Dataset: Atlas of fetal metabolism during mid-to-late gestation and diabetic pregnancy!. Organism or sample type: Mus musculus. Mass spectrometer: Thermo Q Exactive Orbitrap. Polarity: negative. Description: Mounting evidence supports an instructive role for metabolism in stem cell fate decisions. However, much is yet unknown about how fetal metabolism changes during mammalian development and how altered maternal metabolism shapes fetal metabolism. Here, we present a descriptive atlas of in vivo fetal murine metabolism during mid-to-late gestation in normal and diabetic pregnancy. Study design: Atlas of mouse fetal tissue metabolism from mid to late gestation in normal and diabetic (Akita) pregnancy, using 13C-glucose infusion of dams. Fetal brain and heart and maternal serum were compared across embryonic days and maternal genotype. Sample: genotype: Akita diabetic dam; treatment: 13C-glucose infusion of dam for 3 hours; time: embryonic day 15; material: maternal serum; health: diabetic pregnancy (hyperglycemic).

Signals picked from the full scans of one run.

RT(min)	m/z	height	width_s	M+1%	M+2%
5.51	398.0523	4.6e4	15	-	-
5.51	197.0803	4.5e4	37	-	-
5.51	581.0305	4.1e4	28	-	-
5.51	397.0828	3.6e4	15	-	-
5.51	504.0565	3.5e4	21	-	-
5.51	158.0443	2.4e4	37	-	-
5.51	129.0009	2.4e4	28	-	-
5.56	383.0448	4.8e5	15	16	-
5.56	85.0278	1.9e5	34	-	-
5.56	194.0284	1.2e5	28	-	-
5.56	373.0996	1.1e5	18	-	-
5.56	197.0382	1.0e5	25	-	-
5.56	116.1030	1.0e5	22	-	-
5.56	99.0069	9.8e4	25	-	-
5.56	187.0958	9.0e4	28	-	-
5.56	199.0537	9.0e4	30	-	-
5.56	369.0587	8.3e4	18	-	-
5.56	429.0478	7.9e4	34	-	-
5.56	116.0556	7.3e4	28	-	-
5.56	632.1476	7.1e4	30	-	-
5.56	236.9920	6.1e4	37	-	-
5.56	297.0132	5.8e4	40	-	-
5.56	422.1417	5.6e4	37	-	-
5.56	184.9871	4.5e4	182	-	-
5.56	129.0334	3.8e4	22	-	-
5.56	659.0616	3.4e4	15	-	-
5.56	116.0643	3.0e4	22	-	-
5.56	250.1434	2.9e4	130	-	-
5.56	127.0383	2.6e4	34	-	-
5.56	851.1186	2.6e4	18	-	-
5.56	157.0238	2.2e4	31	-	-
5.56	109.0043	2.2e4	15	-	-
5.62	221.0180	5.7e5	37	6	-
5.62	171.0646	4.9e5	28	8	-
5.62	410.1234	4.7e5	40	14	-
5.62	632.1698	1.3e5	114	45	-
5.62	302.0136	9.3e4	40	-	-
5.62	465.0866	7.0e4	15	-	-
5.62	191.0270	5.4e4	19	-	-
5.62	199.0617	5.1e4	30	-	-
5.62	277.0234	5.1e4	22	-	-
5.62	451.0905	4.6e4	18	-	-
5.62	353.0391	4.5e4	12	-	-
5.62	377.0834	3.6e4	56	-	-
5.62	603.0124	3.4e4	12	-	-
5.62	105.0540	3.3e4	123	-	-
5.62	152.9846	3.2e4	25	-	-
5.62	144.0648	3.0e4	66	-	-
5.62	349.0889	2.9e4	24	-	-
5.62	249.1481	2.8e4	120	-	-
5.62	413.0444	2.7e4	15	-	-
5.62	261.0046	2.6e4	15	-	-
5.62	148.0316	1.5e4	35	-	-
5.67	173.0550	3.6e5	31	9	-
5.67	128.0700	2.9e5	25	7	-
5.67	420.1254	2.1e5	25	21	-
5.67	433.1206	2.1e5	18	19	-
5.67	380.9869	1.4e5	22	-	-
5.67	293.9957	1.2e5	28	-	-
5.67	116.0574	1.0e5	15	-	-
5.67	96.9757	9.5e4	381	-	-
5.67	379.0992	8.5e4	18	-	-
5.67	435.0870	7.7e4	22	-	-
5.67	388.0793	7.5e4	22	-	-
5.67	191.0088	7.0e4	22	-	-
5.67	261.0109	6.3e4	25	-	-
5.67	381.0798	5.7e4	15	-	-
5.67	190.9909	5.2e4	34	-	-
5.67	134.0344	4.6e4	28	-	-
5.67	127.0747	4.4e4	34	-	-
5.67	253.0341	4.4e4	25	-	-
5.67	324.9915	3.7e4	16	-	-
5.67	373.0513	3.7e4	24	-	-
5.67	117.0670	3.6e4	18	-	-
5.67	379.9904	3.6e4	18	-	-
5.67	182.9736	3.4e4	54	-	-
5.67	111.0071	3.2e4	65	-	-
5.67	412.1075	3.1e4	19	-	-
5.67	286.9901	2.9e4	15	-	-
5.67	129.0028	2.7e4	12	-	-
5.67	158.1251	2.6e4	63	-	-
5.67	318.9947	2.5e4	43	-	-
5.67	364.9831	2.2e4	12	-	-
5.67	185.1533	1.9e4	25	-	-
5.72	373.0009	5.9e5	22	11	6
5.72	294.9919	5.0e5	28	8	-
5.72	152.9940	3.0e5	25	-	-
5.72	372.9688	2.0e5	22	17	-
5.72	116.0657	9.0e4	22	-	-
5.72	239.5653	8.4e4	28	-	-
5.72	233.0764	8.2e4	22	-	-
5.72	265.0429	7.2e4	19	-	-
5.72	450.9777	6.3e4	22	-	-
5.72	184.9663	6.1e4	48	-	-
5.72	215.0545	6.0e4	38	-	-
5.72	343.0514	5.2e4	19	-	-
5.72	371.9723	5.0e4	19	-	-
5.72	143.0445	4.2e4	19	-	-
5.72	432.1048	2.7e4	18	-	-
5.72	129.0369	2.1e4	51	-	-
5.72	305.0001	2.0e4	12	-	-
5.77	172.9562	1.8e5	54	-	-
5.77	206.0451	9.7e4	22	-	-
5.77	480.1377	8.3e4	31	-	-
5.77	165.0751	8.2e4	31	-	-
5.77	122.9658	5.4e4	25	-	-
5.77	116.0362	5.1e4	31	-	-
5.77	192.0863	4.4e4	19	-	-
5.77	197.0109	3.5e4	25	-	-
5.77	217.0704	3.4e4	38	-	-
5.77	298.9120	3.4e4	19	-	-
5.77	181.0349	3.0e4	19	-	-
5.77	213.0001	2.8e4	16	-	-
5.77	454.1483	2.6e4	19	-	-
5.77	225.0632	2.6e4	19	-	-
5.77	134.9713	2.6e4	13	-	-
5.77	171.0395	2.4e4	56	-	-
5.77	306.0563	2.2e4	12	-	-
5.77	220.9350	2.0e4	16	-	-
5.77	152.0214	1.8e4	16	-	-
5.77	294.2423	1.4e4	51	-	-
5.82	168.0762	4.1e5	22	7	-
5.82	250.0352	7.4e4	22	-	-
5.82	258.9197	6.5e4	35	-	-
5.82	276.9302	5.3e4	38	-	-
5.82	253.0915	4.7e4	22	-	-
5.82	171.0759	4.1e4	62	-	-
5.82	283.0769	3.6e4	32	-	-
5.82	175.0708	3.0e4	22	-	-
5.82	209.0889	2.6e4	16	-	-
5.82	154.9455	2.6e4	48	-	-
5.82	377.1402	2.2e4	16	-	-
5.82	179.0197	2.1e4	25	-	-
5.82	342.0411	2.0e4	13	-	-
5.82	187.0343	1.8e4	19	-	-
5.82	94.9818	1.7e4	48	-	-
5.82	293.0622	1.5e4	29	-	-
5.82	166.0600	1.5e4	48	-	-
5.87	105.0176	3.6e5	26	7	-
5.87	182.9867	9.0e4	22	-	-
5.87	166.0209	3.3e4	120	-	-
5.87	108.0277	3.2e4	23	-	-
5.87	320.0879	3.1e4	19	-	-
5.87	150.0472	2.9e4	16	-	-
5.87	94.9691	2.9e4	88	-	-
5.87	308.0789	2.0e4	19	-	-
5.87	197.9562	1.9e4	26	-	-
5.87	132.0648	1.9e4	38	-	-
5.93	187.1071	4.9e5	23	9	-
5.93	217.1066	1.1e5	29	-	-
5.93	353.0713	6.2e4	26	-	-
5.93	304.0095	5.6e4	70	-	-
5.93	140.9845	4.6e4	47	-	-
5.93	302.0536	4.0e4	19	-	-
5.93	967.2324	2.7e4	45	-	-
5.93	182.9789	2.6e4	60	-	-
5.93	193.0190	2.4e4	16	-	-
5.93	283.0283	2.2e4	19	-	-
5.93	219.0496	1.8e4	13	-	-
5.93	264.1077	1.8e4	16	-	-
5.98	177.0388	5.2e5	26	13	8
5.98	249.0061	3.6e5	23	7	7
5.98	153.0263	1.5e5	29	-	-
5.98	285.0802	1.2e5	16	-	-
5.98	342.1322	1.1e5	23	-	-
5.98	966.3431	8.2e4	48	124	-
5.98	281.0126	7.2e4	20	-	-
5.98	155.0002	5.7e4	19	-	-
5.98	356.0821	5.2e4	16	-	-
5.98	869.8077	4.9e4	45	-	-
5.98	413.1343	4.8e4	29	-	-
5.98	336.8967	4.7e4	32	-	-
5.98	182.9293	4.5e4	69	-	-
5.98	358.9897	4.4e4	23	-	-
5.98	114.0680	4.2e4	19	-	-
5.98	160.0057	3.9e4	38	-	-
5.98	180.0380	3.6e4	25	-	-
5.98	545.1865	3.5e4	13	-	-
5.98	183.0589	3.4e4	23	-	-
5.98	309.0921	3.0e4	13	-	-
5.98	178.0162	2.9e4	32	-	-
5.98	352.1342	2.7e4	26	-	-
5.98	217.1177	2.1e4	13	-	-
5.98	308.0560	2.1e4	26	-	-
5.98	243.0859	1.9e4	60	-	-
5.98	406.9003	1.9e4	19	-	-
5.98	88.0302	1.8e4	19	-	-
5.98	116.0159	1.8e4	23	-	-
5.98	164.9535	1.7e4	51	-	-
5.98	215.0270	1.7e4	16	-	-
6.04	391.1525	5.0e5	22	18	4
6.04	202.0469	4.3e5	25	10	-
6.04	312.1186	3.7e5	16	16	-
6.04	151.0594	3.3e5	25	14	8
6.04	263.0984	2.5e5	19	9	-
6.04	300.0379	2.3e5	48	-	-
6.04	334.1003	2.3e5	19	13	-
6.04	305.0099	1.5e5	22	-	-
6.04	331.0894	7.8e4	26	-	-
6.04	324.0708	7.5e4	22	31	-
6.04	361.1386	7.4e4	16	-	-
6.04	212.0218	7.2e4	22	-	-
6.04	594.2072	7.0e4	16	-	-
6.04	128.0084	6.6e4	25	-	-
6.04	405.1021	6.4e4	22	-	-
6.04	242.0396	6.4e4	32	-	-
6.04	869.7080	5.9e4	42	-	-
6.04	966.2316	5.3e4	48	236	-
6.04	180.1282	4.6e4	16	-	-
6.04	218.0210	4.2e4	25	-	-
6.04	333.0108	4.1e4	13	-	-
6.04	369.1758	4.0e4	22	-	-
6.04	537.1547	3.7e4	13	-	-
6.04	300.0251	3.2e4	13	-	-
6.04	180.0492	3.1e4	29	-	-
6.04	180.0718	3.1e4	19	-	-
6.04	401.1542	3.1e4	19	-	-
6.04	966.1210	3.0e4	42	-	-
6.04	114.0866	2.8e4	26	-	-
6.04	244.1176	2.8e4	48	-	-
6.04	869.5076	2.6e4	32	164	-
6.04	145.0601	2.6e4	22	-	-
6.04	114.0501	2.5e4	16	-	-
6.04	329.1226	2.5e4	58	-	-
6.04	218.0291	2.4e4	42	-	-
6.04	350.0743	2.2e4	13	-	-
6.04	251.0660	2.2e4	13	-	-
6.04	255.0336	2.2e4	19	-	-
6.04	235.9521	2.1e4	26	-	-
6.04	113.0591	1.8e4	57	-	-
6.04	361.0055	1.4e4	16	-	-
6.04	89.0320	1.4e4	29	-	-
6.09	354.0300	2.2e5	19	13	-
6.09	966.4546	1.1e5	45	-	-
6.09	399.0941	1.1e5	16	-	-
6.09	402.0915	9.3e4	23	-	-
6.09	966.7881	8.6e4	45	-	-
6.09	182.9541	8.3e4	79	-	-
6.09	114.0179	8.1e4	25	-	-
6.09	209.0651	6.2e4	29	-	-
6.09	204.0284	5.0e4	35	-	-
6.09	869.6079	4.9e4	48	-	-
6.09	215.0910	4.7e4	44	-	-
6.09	163.0383	4.5e4	22	-	-
6.09	184.9879	3.7e4	55	-	-
6.09	184.9511	3.4e4	58	-	-
6.09	227.1021	2.9e4	73	-	-
6.09	184.9527	2.6e4	32	-	-
6.09	310.1281	2.5e4	38	-	-
6.09	181.0618	2.3e4	22	-	-
6.09	162.0390	2.1e4	29	-	-
6.09	332.1335	2.1e4	13	-	-
6.09	602.2392	1.9e4	13	-	-
6.09	156.0763	1.8e4	16	-	-
6.09	202.0706	1.8e4	20	-	-
6.09	131.0290	1.6e4	13	-	-
6.09	247.0810	1.5e4	19	-	-
6.09	107.0485	1.5e4	22	-	-
6.15	277.0849	1.7e5	22	17	-
6.15	252.1075	1.4e5	22	-	-
6.15	220.0811	9.9e4	26	-	-
6.15	522.2427	9.6e4	16	-	-
6.15	520.2634	8.6e4	16	30	-
6.15	362.0757	6.4e4	19	-	-
6.15	183.0304	6.4e4	42	-	-
6.15	159.0758	6.1e4	22	-	-
6.15	180.0002	5.9e4	16	-	-
6.15	544.2246	5.8e4	16	-	-
6.15	216.0860	5.3e4	29	-	-
6.15	542.2454	5.0e4	16	-	-
6.15	295.0827	4.1e4	19	-	-
6.15	869.9084	4.0e4	51	-	-
6.15	246.0969	3.8e4	22	-	-
6.15	495.2047	3.4e4	12	-	-
6.15	473.2226	3.3e4	12	-	-
6.15	180.5336	3.2e4	19	-	-
6.15	94.9542	3.0e4	70	-	-
6.15	141.0651	3.0e4	22	-	-
6.15	471.2435	2.1e4	12	-	-
6.15	174.0757	2.0e4	45	-	-
6.15	165.9959	1.8e4	39	-	-
6.15	169.0855	1.8e4	45	-	-
6.15	309.0195	1.7e4	22	-	-
6.15	233.0653	1.6e4	25	-	-
6.15	113.0340	1.5e4	26	-	-
6.20	229.0467	4.1e5	26	6	-
6.20	341.1699	3.8e5	19	19	-
6.20	132.0285	2.4e5	25	-	-
6.20	283.0670	1.8e5	25	11	-
6.20	339.1905	1.7e5	19	18	-
6.20	120.0649	1.0e5	22	-	-
6.20	292.1501	8.9e4	16	-	-
6.20	182.9556	8.0e4	35	-	-
6.20	346.1600	6.7e4	22	-	-
6.20	967.0110	6.1e4	42	-	-
6.20	316.9791	4.8e4	35	-	-
6.20	255.0584	3.3e4	12	-	-
6.20	182.9959	3.0e4	49	-	-
6.20	552.2567	2.9e4	19	-	-
6.20	308.9939	2.7e4	28	-	-
6.20	94.9912	2.6e4	32	-	-
6.20	178.1071	2.1e4	16	-	-
6.20	226.1070	2.0e4	60	-	-
6.20	333.9934	1.6e4	22	-	-
6.25	136.0315	5.8e5	29	17	-
6.25	139.0415	2.4e5	25	-	-
6.25	138.0382	2.1e5	25	-	-
6.25	411.0931	9.1e4	22	29	-
6.25	290.0867	8.1e4	25	-	-
6.25	205.0701	8.0e4	29	-	-
6.25	363.1517	6.8e4	22	-	-
6.25	135.0107	5.2e4	16	-	-
6.25	160.0961	4.8e4	22	-	-
6.25	361.1727	4.3e4	16	-	-
6.25	217.0814	3.9e4	25	-	-
6.25	260.1127	3.7e4	29	-	-
6.25	230.9953	3.7e4	42	-	-
6.25	500.2951	3.3e4	12	-	-
6.25	203.1022	3.3e4	16	-	-
6.25	330.1288	3.2e4	16	-	-
6.25	502.2742	2.9e4	12	-	-
6.25	311.0025	2.3e4	61	-	-
6.25	410.0968	2.3e4	22	-	-
6.25	417.1131	2.3e4	19	-	-
6.25	356.1182	2.1e4	16	-	-
6.25	176.0549	2.1e4	12	-	-
6.25	184.9678	2.0e4	42	-	-
6.25	135.0323	1.9e4	25	-	-
6.25	227.0910	1.8e4	48	-	-
6.25	258.0732	1.6e4	16	-	-
6.25	305.0971	1.5e4	16	-	-
6.30	220.1175	4.0e5	22	8	-
6.30	164.0370	3.1e5	19	-	-
6.30	158.1169	2.6e5	22	8	-
6.30	99.0435	1.8e5	22	-	-
6.30	73.0279	1.0e5	29	-	-
6.30	189.0864	9.4e4	22	-	-
6.30	141.0151	8.2e4	22	-	-
6.30	182.9332	8.2e4	29	-	-
6.30	193.0702	7.0e4	32	-	-
6.30	327.1577	5.2e4	19	-	-
6.30	262.1284	4.5e4	16	-	-
6.30	83.0122	3.6e4	25	-	-
6.30	381.2219	2.8e4	13	-	-
6.30	347.0567	2.4e4	13	-	-
6.30	137.9849	2.2e4	25	-	-
6.30	383.2015	2.2e4	13	-	-
6.30	348.1375	1.5e4	16	-	-
6.35	245.1129	1.3e5	19	-	-
6.35	201.1229	7.9e4	16	-	-
6.35	342.1174	6.5e4	25	-	-
6.35	185.0051	5.9e4	22	-	-
6.35	334.9902	5.7e4	42	-	-
6.35	341.1197	5.0e4	16	-	-
6.35	243.1223	3.7e4	13	-	-
6.35	304.0999	3.4e4	16	-	-
6.35	372.1128	2.4e4	13	-	-
6.35	139.0360	2.0e4	13	-	-
6.35	306.9935	1.8e4	22	-	-
6.35	224.0550	1.8e4	16	-	-
6.35	160.9475	1.7e4	16	-	-
6.35	94.9758	1.5e4	41	-	-
6.41	287.0507	2.7e5	22	17	-
6.41	116.0336	1.1e5	26	-	-
6.41	175.0595	7.7e4	28	-	-
6.41	328.1243	6.5e4	13	-	-
6.41	195.0733	4.4e4	16	-	-
6.41	359.0965	4.1e4	16	-	-
6.41	404.1037	3.5e4	20	-	-
6.41	367.0641	3.1e4	22	-	-
6.41	967.1222	3.1e4	32	-	-
6.41	188.9377	1.9e4	19	-	-
6.41	236.1722	1.4e4	13	-	-
6.46	133.0125	1.9e5	47	-	-
6.46	103.0020	1.7e5	35	-	-
6.46	146.0441	1.5e5	22	-	-
6.46	228.9938	9.5e4	16	-	-
6.46	301.0410	7.6e4	23	-	-
6.46	400.0885	4.3e4	13	-	-
6.46	262.1215	3.4e4	16	-	-
6.46	405.1505	2.9e4	16	-	-
6.46	230.0153	2.7e4	13	-	-
6.46	182.9758	2.4e4	32	-	-
6.46	298.9120	1.9e4	13	-	-
6.46	200.0016	1.6e4	19	-	-
6.52	303.0567	5.4e5	26	16	-
6.52	102.0543	5.2e5	20	-	-
6.52	189.0013	4.4e5	16	-	-
6.52	331.0514	2.2e5	20	15	-
6.52	378.1068	1.5e5	23	-	-
6.52	361.0618	1.0e5	16	-	-
6.52	251.0021	9.4e4	16	-	-
6.52	248.0584	7.4e4	23	-	-
6.52	173.0805	6.2e4	20	-	-
6.52	359.0828	5.6e4	13	-	-
6.52	345.0671	5.0e4	16	-	-
6.52	377.0565	2.5e4	20	-	-
6.52	313.0014	1.8e4	51	-	-
6.57	197.0204	3.5e5	20	-	-
6.57	333.0670	3.3e5	17	10	23
